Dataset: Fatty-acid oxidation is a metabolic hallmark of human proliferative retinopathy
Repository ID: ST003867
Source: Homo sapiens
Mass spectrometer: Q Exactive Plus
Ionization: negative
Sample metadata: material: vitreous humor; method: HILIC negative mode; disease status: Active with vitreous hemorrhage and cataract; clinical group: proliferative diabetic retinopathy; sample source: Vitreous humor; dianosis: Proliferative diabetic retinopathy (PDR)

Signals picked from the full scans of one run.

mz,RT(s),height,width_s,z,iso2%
305.099,82,3.4e5,12,-,-
100.934,82,1.2e6,7,-,-
71.014,82,1.8e6,3,-,-
113.049,82,8.1e5,8,-,-
95.980,82,3.0e5,15,-,-
293.055,82,1.6e5,10,-,-
193.072,83,1.7e6,12,-,-
119.017,83,8.6e5,10,-,-
143.035,83,3.6e5,3,-,-
155.046,83,2.0e5,13,-,-
175.051,83,1.8e5,2,-,-
130.087,83,1.5e5,13,-,-
281.055,83,1.4e6,12,1,-
221.067,83,5.2e5,11,-,-
199.038,83,3.0e5,12,-,-
110.000,83,2.2e5,3,-,-
178.087,83,2.2e5,11,-,-
117.001,83,1.5e5,7,-,-
110.025,83,1.4e5,6,-,-
129.019,83,1.6e6,4,-,-
308.074,83,3.1e5,13,-,-
110.036,83,2.3e5,11,-,-
544.192,83,1.8e5,13,-,-
194.075,83,1.4e5,8,-,-
212.058,83,1.4e5,3,-,-
113.049,84,6.8e5,4,-,-
143.046,84,2.5e5,4,-,-
84.009,84,4.7e5,13,-,-
174.041,84,4.2e5,11,-,-
83.014,84,3.7e5,3,-,-
225.098,84,1.8e5,11,-,-
207.051,84,1.7e5,14,-,-
71.014,85,1.8e6,1,-,-
225.080,85,1.5e5,18,-,-
129.031,85,1.4e6,3,-,-
147.030,85,6.8e5,12,1,-
166.080,85,9.5e5,14,1,-
284.089,85,2.3e5,8,-,-
175.051,85,1.9e5,2,-,-
207.033,85,1.8e5,13,-,-
71.014,86,1.6e6,1,-,-
83.014,86,3.2e5,6,-,-
304.061,86,1.4e5,3,-,-
122.054,87,2.7e5,13,-,-
119.035,87,1.1e6,6,-,-
209.067,87,5.0e5,31,-,-
258.056,87,2.0e5,19,-,-
113.055,87,1.9e6,4,-,-
201.054,87,1.9e5,14,-,-
131.035,88,6.8e5,6,-,-
181.018,88,6.2e5,13,-,-
110.993,88,2.2e5,12,-,-
163.007,88,1.6e6,9,1,-
233.155,88,7.8e5,5,1,-
141.001,88,1.4e5,2,-,-
137.036,89,5.8e5,7,-,-
194.057,89,1.8e5,14,-,-
283.078,89,1.8e5,13,-,-
123.012,89,1.4e6,7,-,-
163.007,89,1.7e6,5,-,-
154.947,89,1.3e6,8,-,-
257.078,89,9.0e5,12,1,-
258.075,89,3.6e5,20,-,-
212.062,89,3.2e5,21,-,-
269.054,89,1.9e5,14,-,-
201.989,89,1.5e5,13,-,-
205.017,90,1.7e5,10,-,-
195.051,90,1.5e5,4,-,-
71.014,90,1.7e6,1,-,-
327.130,90,2.7e5,8,-,-
246.940,90,1.9e5,8,-,-
222.098,90,1.9e6,21,-,-
223.028,90,9.7e5,14,-,-
100.934,90,6.8e5,9,-,-
264.160,90,6.4e5,7,1,-
143.046,90,3.9e5,17,-,-
233.078,90,3.6e5,16,1,-
239.078,90,2.4e5,10,-,-
305.055,90,2.2e5,14,-,-
285.094,90,1.5e5,5,-,-
328.061,91,1.4e5,9,-,-
147.030,91,6.3e5,3,-,-
94.981,92,1.9e6,4,-,-
211.082,92,3.5e5,16,-,-
141.001,92,1.5e5,5,-,-
256.059,92,5.5e5,22,-,-
211.028,92,1.6e5,11,-,-
212.059,93,1.7e5,9,-,-
151.056,94,1.4e5,3,-,-
152.065,95,1.1e6,12,-,-
114.028,95,2.6e5,4,-,-
111.020,95,9.1e5,2,-,-
153.065,95,2.4e5,10,-,-
125.024,95,2.2e5,4,-,-
223.102,95,2.0e5,18,-,-
151.055,96,1.4e5,5,-,-
143.035,96,1.8e6,2,-,-
164.035,96,1.8e5,6,-,-
76.970,96,1.0e6,2,-,-
193.018,96,3.7e5,15,-,-
83.014,96,3.7e5,4,-,-
151.067,96,1.4e5,9,-,-
114.028,96,2.5e5,2,-,-
269.078,96,1.9e5,14,-,-
90.986,97,9.7e5,3,-,-
94.981,97,1.5e6,2,-,-
163.113,97,2.1e5,34,-,-
85.029,97,1.1e6,4,-,-
220.083,97,2.1e5,17,-,-
100.040,97,1.6e5,14,-,-
123.012,97,1.3e6,4,-,-
111.020,97,1.2e6,1,-,-
154.947,97,7.8e5,2,-,-
133.051,98,2.4e5,18,-,-
131.035,98,1.2e6,2,-,-
149.046,98,1.0e6,11,-,-
125.024,98,3.2e5,3,-,-
186.056,98,2.5e5,16,-,-
94.981,98,1.4e6,2,-,-
197.067,98,1.8e5,13,-,-
141.001,98,1.5e5,3,-,-
131.035,99,1.5e6,9,-,-
87.009,99,5.4e5,7,-,-
154.947,99,6.4e5,8,-,-
111.020,100,1.5e6,4,-,-
202.109,100,3.7e5,18,-,-
339.111,100,2.9e5,13,-,-
141.001,100,1.6e5,5,-,-
302.045,101,1.4e5,10,-,-
306.058,101,2.0e5,12,-,-
76.970,101,9.5e5,7,-,-
200.057,101,1.4e5,5,-,-
152.065,102,1.1e6,6,-,-
214.082,102,4.8e5,44,-,-
279.039,102,5.8e5,12,-,-
281.036,102,1.9e5,11,-,-
179.048,102,1.4e5,3,-,-
130.944,102,4.8e5,3,-,-
111.020,103,1.4e6,2,-,-
125.024,103,4.7e5,5,-,-
148.991,103,4.1e5,12,-,-
179.064,103,1.5e5,2,-,-
131.035,103,1.7e6,4,-,-
153.017,103,1.0e6,11,-,-
94.981,103,1.4e6,2,-,-
222.135,103,1.8e5,9,-,-
169.073,103,1.5e5,6,-,-
238.039,103,2.3e5,16,-,-
87.009,104,8.9e5,5,-,-
83.014,104,3.3e5,2,-,-
109.996,104,1.6e5,7,-,-
85.029,104,1.6e6,1,-,-
100.934,104,6.8e5,4,-,-
179.064,105,1.5e5,2,-,-
149.046,105,1.5e6,6,-,-
100.934,105,7.6e5,2,-,-
130.944,105,5.3e5,14,-,-
183.076,105,4.6e5,16,-,-
86.000,105,3.7e5,35,-,-
181.065,105,2.7e5,7,-,-
148.991,106,3.5e5,3,-,-
87.009,106,1.2e6,3,-,-
114.028,106,6.2e5,4,-,-
83.014,106,4.1e5,3,-,-
217.048,106,1.5e6,12,-,-
219.046,107,5.3e5,12,-,-
212.089,107,3.0e5,44,-,-
125.024,107,6.3e5,4,-,-
154.062,107,3.9e5,8,-,-
511.328,107,1.5e5,2,-,-
87.009,107,1.6e6,2,-,-
245.043,107,1.8e5,9,-,-
369.121,108,1.0e6,11,1,-
100.934,108,8.7e5,2,-,-
368.125,108,2.5e5,8,-,-
264.160,108,2.2e5,6,-,-
244.094,108,3.8e5,24,-,-
223.020,108,2.9e5,17,-,-
179.050,108,2.4e5,1,-,-
361.136,108,2.4e5,14,-,-
114.028,109,9.2e5,3,-,-
125.024,109,9.0e5,2,-,-
212.083,109,6.0e5,14,-,-
181.078,109,2.7e5,11,-,-
95.014,109,1.5e6,6,-,-
181.080,109,2.8e5,16,-,-
141.001,109,1.6e5,4,-,-
255.144,110,1.5e5,9,-,-
83.014,110,6.6e5,4,-,-
107.035,111,8.2e5,6,-,-
113.020,111,1.5e5,2,-,-
95.014,111,1.9e6,1,-,-
98.036,111,3.3e5,8,-,-
212.058,111,1.5e5,2,-,-
164.058,112,3.2e5,7,-,-
107.035,112,1.1e6,2,-,-
253.093,112,5.2e5,17,-,-
202.120,112,2.1e5,9,-,-
125.024,112,1.3e6,3,-,-
81.035,112,2.6e5,7,-,-
